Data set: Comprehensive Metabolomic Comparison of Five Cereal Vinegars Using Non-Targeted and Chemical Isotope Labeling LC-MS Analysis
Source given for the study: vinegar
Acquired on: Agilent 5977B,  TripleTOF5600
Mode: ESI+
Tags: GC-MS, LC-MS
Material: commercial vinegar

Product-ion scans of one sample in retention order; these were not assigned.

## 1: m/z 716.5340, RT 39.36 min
258.816 4.8; 537.481 27.7; 554.529 100.0; 716.539 88.9

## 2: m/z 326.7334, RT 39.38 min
50.021 5.5; 59.051 7.5; 59.061 1.5; 67.055 1.6; 77.040 6.9; 80.950 10.5; 80.974 14.0; 82.943 6.2; 98.985 100.0; 138.989 6.9; 139.049 6.9; 151.052 4.8; 151.060 2.4; 152.061 43.3; 153.068 42.2; 164.916 5.0; 168.052 22.8; 168.063 5.1; 174.009 10.3; 174.989 34.9; 215.025 27.2; 228.086 10.3; 228.098 7.4; 229.102 11.8; 233.026 11.9; 251.009 18.5; 251.043 21.6; 268.784 12.8

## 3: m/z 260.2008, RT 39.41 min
77.036 14.3; 81.034 11.0; 84.086 7.5; 145.089 4.9; 219.057 18.1; 260.200 100.0

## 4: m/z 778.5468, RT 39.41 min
196.865 6.0; 254.821 14.6; 312.777 4.3; 314.770 1.9; 370.737 1.0; 430.690 1.1; 432.689 4.5; 496.284 4.8; 511.700 4.9; 604.573 4.0; 778.554 100.0

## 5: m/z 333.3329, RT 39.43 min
58.065 26.1; 80.946 30.8; 80.951 6.6; 91.051 14.1; 91.058 7.0; 92.060 21.2; 273.234 100.0; 275.119 24.5; 287.247 12.5

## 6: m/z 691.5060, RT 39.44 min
254.815 100.0; 256.825 75.3; 284.277 26.4

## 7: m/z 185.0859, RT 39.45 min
57.938 100.0; 58.945 34.5; 84.947 7.3; 85.940 7.3; 98.963 87.4; 99.970 17.2; 114.958 16.9; 115.966 13.1; 126.969 16.9; 139.985 5.1; 143.068 5.1; 143.948 3.4; 143.962 5.1; 155.067 3.6

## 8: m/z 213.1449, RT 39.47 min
51.029 2.1; 143.059 3.5; 144.071 5.3; 145.069 5.3; 145.079 5.3; 168.064 11.5; 169.073 14.4; 170.080 14.5; 173.083 5.8; 179.059 9.9; 194.069 10.3; 194.081 6.2; 195.075 18.6; 195.091 6.2; 196.086 100.0; 197.090 25.8; 197.099 20.8; 198.085 6.2; 211.090 10.6; 211.103 25.7

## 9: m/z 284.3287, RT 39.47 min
51.027 14.6; 60.082 31.7; 80.951 28.6; 82.946 37.3; 105.036 42.0; 133.084 47.2; 149.056 100.0

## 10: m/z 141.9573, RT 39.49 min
54.036 29.6; 55.037 4.0; 55.937 32.1; 56.053 24.1; 56.944 30.4; 57.033 4.1; 57.938 8.2; 59.926 4.2; 59.934 24.9; 68.048 13.3; 68.063 8.9; 69.030 8.9; 69.038 17.8; 69.055 13.4; 70.068 47.2; 77.037 21.2; 78.037 19.0; 79.056 38.2; 82.070 19.5; 84.079 24.6; 96.081 100.0; 100.074 10.7; 100.933 10.8

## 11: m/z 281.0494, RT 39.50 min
66.046 5.7; 79.054 9.3; 80.946 9.4; 93.036 3.4; 95.089 3.4; 107.089 3.6; 149.024 41.8; 150.027 57.3; 151.022 28.5; 151.031 21.5; 165.068 4.5; 171.107 13.7; 202.051 100.0

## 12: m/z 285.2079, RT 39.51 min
57.037 41.1; 74.938 11.8; 80.950 12.2; 91.061 52.0; 124.087 60.7; 174.866 27.9; 202.872 58.1; 215.888 100.0
